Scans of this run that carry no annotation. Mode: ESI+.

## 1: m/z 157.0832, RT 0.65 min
very strong: 157.0831. weak: 142.0766, 129.0689, 136.9241, 97.0644, 97.0278, 139.0753.

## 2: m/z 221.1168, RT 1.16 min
very strong: 221.1147. medium: 161.0954, 179.1059, 203.1056, 165.0538, 161.0592, 175.1108. weak: 203.0705, 203.1426, 175.0752, 133.1006, 179.0697, 147.1162, 193.0861, 147.0796, 119.0854, 175.1484, 189.0914, 91.9817, 133.0650, 127.0746, 152.8426, 211.8000, 163.0755, 151.1119, 165.0913, 193.1220, 164.0250.

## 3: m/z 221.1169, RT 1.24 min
very strong: 221.1142. medium: 179.1058, 161.0953, 203.1058, 165.0539, 161.0585, 175.1116, 193.1218. weak: 193.0856, 203.0697, 189.0898, 161.1319, 151.0747, 147.1160, 147.0802, 179.0683, 133.1001, 135.0801, 107.0850, 203.1419, 175.1472, 119.0846, 165.0906, 189.0548, 175.0742, 53.9423, 161.9170, 67.8930.

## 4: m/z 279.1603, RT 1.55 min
very strong: 149.0226. strong: 219.1368, 219.1008. medium: 191.1044, 233.1149, 261.1471, 247.0959, 88.0661, 74.0641, 177.0885, 63.9666, 104.0534.

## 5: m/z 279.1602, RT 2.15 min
very strong: 149.0226. strong: 233.1161. medium: 191.1049, 219.0989, 173.0956, 243.1350, 261.1475, 219.1357, 61.8951, 193.0410, 218.1740, 159.1167, 187.1108, 177.0888, 129.9879, 166.8367, 77.9112, 142.9662, 222.8231.

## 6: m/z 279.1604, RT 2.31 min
very strong: 149.0226. medium: 191.1061, 205.0848, 158.9919, 92.1213, 219.1010, 247.0184, 233.1531, 177.0906, 71.9584, 98.0482, 114.0055, 63.0713, 68.9485.

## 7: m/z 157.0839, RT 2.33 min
very strong: 157.0830. weak: 144.9661, 126.9545, 142.0762, 133.9736, 133.9487, 151.9597, 139.0744, 115.9629, 97.0273, 69.0156, 87.9489, 129.0692, 145.8784, 102.0884, 51.9785.

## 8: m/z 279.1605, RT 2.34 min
very strong: 149.0226. strong: 219.1000. medium: 191.1042, 219.1359, 243.1369, 261.1092, 201.0901, 205.1218, 109.1003, 247.1668, 153.0904, 270.9870, 149.8531, 68.0617, 53.8958.

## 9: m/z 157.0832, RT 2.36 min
very strong: 157.0831. weak: 144.9660, 126.9558, 133.9745, 133.9500, 142.0779, 151.9609, 115.9642, 129.0690, 69.9378, 61.9517.

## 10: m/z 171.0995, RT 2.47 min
very strong: 171.0987. weak: 143.0842, 89.0701, 156.0917, 111.0424, 143.0692, 64.9922, 153.0518, 138.0223, 128.0605, 146.0338.

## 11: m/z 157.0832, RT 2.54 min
very strong: 157.0831. weak: 144.9660, 115.9631, 151.9594, 142.0762, 126.9544, 133.9736, 133.9492, 129.0690, 150.8764, 113.9997, 124.0971, 78.8744, 105.0111, 69.8987.

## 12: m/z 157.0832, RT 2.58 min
very strong: 157.0830. weak: 144.9657, 126.9543, 133.9733, 142.0764, 115.9632, 133.9488, 129.0688, 151.9595, 139.0742, 97.0640, 63.0004, 105.9451, 98.0330, 62.9340, 70.0548.

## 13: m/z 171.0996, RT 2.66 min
very strong: 171.0979. weak: 89.0700, 143.0841, 111.0431, 149.1915, 147.9442, 124.1549, 153.0534, 95.9196, 148.9659, 116.0893, 99.8994.

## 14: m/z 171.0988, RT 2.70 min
very strong: 171.0987. weak: 143.0851, 156.0935, 89.0710, 111.0440, 125.0601, 125.0387, 119.8386, 147.9447, 164.8175, 112.9489, 110.8870, 81.0839, 64.9661, 57.9362, 72.0444, 53.0524.

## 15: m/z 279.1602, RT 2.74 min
very strong: 149.0226. strong: 219.1372, 233.1190, 205.1217. medium: 261.1479, 191.1066, 155.0296, 219.1007, 255.7184, 79.1006, 132.9425, 195.1175, 70.0716.

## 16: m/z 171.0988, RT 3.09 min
very strong: 171.0986. weak: 89.0706, 147.9448, 143.0848, 144.9752, 111.0793, 149.1880, 80.9978, 50.0036, 61.9318, 50.0495, 88.1048.

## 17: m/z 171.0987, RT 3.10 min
very strong: 171.0987. weak: 143.0853, 89.0705, 156.0932, 147.9707, 147.9452, 115.9716, 59.0643, 60.9777, 114.1185, 114.8941, 92.9842, 116.9550, 72.0643.

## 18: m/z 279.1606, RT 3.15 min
very strong: 279.1566, 149.0225. medium: 219.1001, 233.1164, 261.1481, 158.8577, 201.1266, 86.9563, 62.9730, 70.9290.

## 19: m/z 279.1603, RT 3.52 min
very strong: 279.1563, 149.0230. strong: 219.1016. medium: 247.1318, 201.0900, 190.1345, 70.9685, 219.0576, 239.1543, 94.0233, 57.9284, 200.1570, 210.1784, 183.9249, 104.0788, 52.0584.

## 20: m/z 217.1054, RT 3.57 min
very strong: 217.1043. weak: 155.0692, 189.0890, 157.0995, 189.1250, 199.1105, 175.0746, 171.1156, 173.0801, 157.9093, 74.0660, 169.1023, 69.0436.

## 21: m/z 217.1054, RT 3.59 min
very strong: 217.1041. weak: 189.0908, 155.0695, 173.0800, 175.0741, 175.1113, 102.0368, 61.0789, 189.1258, 86.9368, 64.8837, 54.0146, 108.1317.

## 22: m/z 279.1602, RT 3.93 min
very strong: 149.0226. medium: 186.1336, 219.1004, 233.1533, 261.1474, 258.8367, 265.0418, 78.9893, 219.0645, 79.0343, 83.9039, 73.9663.

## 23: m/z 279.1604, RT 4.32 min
very strong: 149.0226. strong: 219.1374. medium: 201.1270, 261.1506, 233.1141, 207.9696, 160.1338, 149.1916, 261.1834, 123.0800, 148.0526.

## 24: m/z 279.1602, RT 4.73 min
very strong: 279.1561. strong: 149.0233. medium: 217.1211, 213.0984, 184.7956, 201.0902, 219.1008, 233.1178, 255.3156, 183.9296, 241.2079, 73.9542, 123.8741. weak: 63.0920, 83.9178.

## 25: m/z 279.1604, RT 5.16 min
very strong: 149.0229. strong: 233.1162. medium: 191.1047, 219.1002, 182.8438, 89.0155, 120.9181, 186.0878, 94.0117, 110.0877, 117.0624, 69.9093, 64.8895.

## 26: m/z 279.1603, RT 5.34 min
very strong: 149.0235. strong: 219.0995, 161.0961. medium: 219.1368, 251.3057, 202.1355, 162.8527, 106.0953, 115.9601, 124.9291, 98.0752, 206.0068, 64.9210.

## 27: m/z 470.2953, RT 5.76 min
very strong: 215.1270. medium: 303.1799, 259.1524. weak: 214.0693, 400.7656, 385.2141, 347.2090, 391.2335, 238.7495, 65.9172, 109.0895, 105.1032, 184.1044, 280.2418, 102.0496, 177.1108, 143.8713, 115.9227.

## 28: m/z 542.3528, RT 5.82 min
very strong: 215.1269. strong: 259.1528. medium: 303.1773. weak: 349.3350, 250.1244, 347.2069, 363.8841, 61.9967, 375.2949, 59.0769, 50.0072, 58.9241, 95.0536.

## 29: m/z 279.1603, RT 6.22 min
very strong: 149.0232. strong: 149.0949, 233.1531. medium: 261.1115, 162.9078, 219.0989, 233.1160, 243.1030, 133.9524, 111.9361, 73.9417, 139.9961.

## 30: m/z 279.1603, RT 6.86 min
very strong: 149.0230. strong: 261.1106, 177.0545. medium: 70.8791, 81.0318, 77.0019, 239.2874, 250.3055, 65.9888, 139.1207, 140.8987.

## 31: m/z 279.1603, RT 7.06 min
very strong: 279.1562. strong: 149.0228. medium: 219.1008, 191.1048, 152.8457, 123.9348, 51.9784, 265.1521, 208.9472.

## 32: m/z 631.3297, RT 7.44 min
very strong: 631.3264. medium: 535.0256, 117.0429. weak: 58.9132, 344.7231, 186.7975, 352.1488, 120.0210, 152.0224, 387.4128, 239.2653, 65.0742, 53.0782.

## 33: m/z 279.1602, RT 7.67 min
very strong: 149.0230. strong: 233.1505. medium: 219.1008, 205.0854, 120.9098, 85.0009, 198.9203, 79.9772, 186.0334, 147.0790, 64.9966, 50.0655.

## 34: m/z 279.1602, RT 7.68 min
very strong: 149.0227. strong: 219.1375, 231.7620. medium: 183.9263, 88.0533, 247.1320, 219.0987, 166.9355, 201.8996, 188.0704, 156.8602.

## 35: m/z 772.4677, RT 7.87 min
very strong: 215.1271. medium: 259.1526, 229.1418, 201.1113, 303.1811. weak: 197.1170, 733.6550, 73.0435, 143.1646, 366.7079, 154.9400, 368.6596, 289.3299, 748.6925, 68.9852, 90.0338, 346.8143, 388.0397, 726.5257.

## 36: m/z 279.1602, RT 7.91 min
very strong: 149.0233. strong: 219.1010, 215.1074, 135.1189, 109.1006, 233.1149. medium: 61.9507, 148.9209, 94.0076, 88.1110, 266.1115.

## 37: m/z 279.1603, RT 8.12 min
very strong: 149.0222. strong: 219.1006, 219.0552, 233.1163, 275.8914. medium: 261.1482, 260.3234, 191.1040, 87.9656, 149.0948, 75.9128, 55.0234.

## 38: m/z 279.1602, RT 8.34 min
very strong: 149.0227. strong: 191.1054, 261.2195, 233.1168, 247.1302, 188.1526, 101.8975, 90.9212, 173.1564. medium: 201.0926, 169.1512, 161.1709, 57.0030, 62.0449, 54.9279.

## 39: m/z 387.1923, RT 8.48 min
very strong: 331.1298. medium: 175.0148, 275.0672. weak: 231.0781, 387.1925.

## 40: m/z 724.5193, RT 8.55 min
very strong: 87.0436, 724.5173. medium: 638.4781, 226.2533, 237.2660, 385.3084. weak: 197.8358, 415.6942, 244.0190, 542.1456, 190.8735, 77.0836, 100.8758, 571.2709, 53.0095, 575.6907, 135.9809.

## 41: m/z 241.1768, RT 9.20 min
very strong: 241.1768. weak: 213.1275, 199.1113, 152.0220, 181.0875, 208.7813, 94.0799, 193.1788, 149.9628, 119.1254, 124.0738, 80.0615, 70.0048.

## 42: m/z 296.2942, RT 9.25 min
very strong: 296.2936. weak: 278.1422, 95.0879, 133.1118, 158.9223, 106.9936, 159.8111, 74.8977, 145.0546, 172.9449, 66.9868, 123.8437.

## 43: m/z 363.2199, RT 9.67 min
very strong: 363.2148. strong: 104.9999, 307.1100, 213.1781. medium: 137.9819, 317.1375, 261.1101, 285.1149, 345.1697, 111.0432, 58.0212, 261.7914, 331.2636, 72.0869, 133.0800, 256.7440, 65.8945, 212.8828, 149.0730.

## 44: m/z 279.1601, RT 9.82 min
very strong: 149.0229, 279.1578. strong: 219.1012. medium: 221.1896, 149.9931, 261.2212, 146.0619, 171.9353, 173.0959, 170.9986, 141.0115, 85.9052, 110.9522, 147.1570, 61.0122.

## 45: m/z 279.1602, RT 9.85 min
very strong: 149.0228. medium: 279.1576, 233.1533, 261.1473. weak: 261.7454, 233.1154, 173.0965, 219.1385, 195.0686, 221.1917, 67.9313, 202.8279, 72.0298, 93.1130, 86.8905, 217.1945.

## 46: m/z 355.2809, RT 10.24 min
very strong: 355.2806. strong: 355.2445.

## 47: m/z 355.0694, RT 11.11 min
very strong: 91.0569, 285.0088, 355.0692. strong: 303.0193, 268.9774. medium: 114.0728, 286.9880. weak: 73.0463, 304.9980.

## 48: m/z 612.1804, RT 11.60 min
very strong: 357.0665. strong: 355.0685, 239.0940, 91.0568, 356.0691, 299.0604, 301.0581. medium: 167.0547, 241.0910, 285.0082, 375.0770, 420.9915, 240.0944, 300.0613, 287.0089, 303.0189, 221.0833, 373.0784, 305.0175, 114.0727. weak: 286.0088, 149.0441, 268.9771, 417.0333, 346.9733, 374.0792, 270.9741, 419.9934.

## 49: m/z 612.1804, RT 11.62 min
very strong: 357.0663. strong: 355.0683, 239.0939, 91.0567, 356.0690, 299.0603, 301.0579. medium: 167.0546, 241.0909, 285.0080, 420.9914, 240.0944, 300.0607, 375.0768, 287.0089, 303.0186, 373.0783, 221.0830, 305.0175. weak: 114.0727, 286.0087, 149.0442, 268.9766, 417.0330, 346.9729, 374.0798, 270.9736, 418.9927.

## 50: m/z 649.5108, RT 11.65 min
very strong: 491.3793, 447.3535, 307.1975. strong: 475.3483, 335.2290, 291.2033. medium: 507.3722, 363.2601, 419.3230, 377.2754, 431.3584, 463.3824, 459.3557, 349.2446, 321.2129, 391.2920, 405.3067, 220.1661, 461.3716. weak: 433.3426, 264.1946, 603.5123, 250.1774, 489.3677, 249.1947, 166.0843, 222.1471, 234.1846.

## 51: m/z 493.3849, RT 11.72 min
very strong: 493.3886. medium: 433.3634. weak: 381.2615, 389.1600, 144.9954, 83.0434, 237.0337, 68.0294, 129.9060, 118.9100.

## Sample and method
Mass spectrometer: Q Exactive
This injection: run type: blank
Title: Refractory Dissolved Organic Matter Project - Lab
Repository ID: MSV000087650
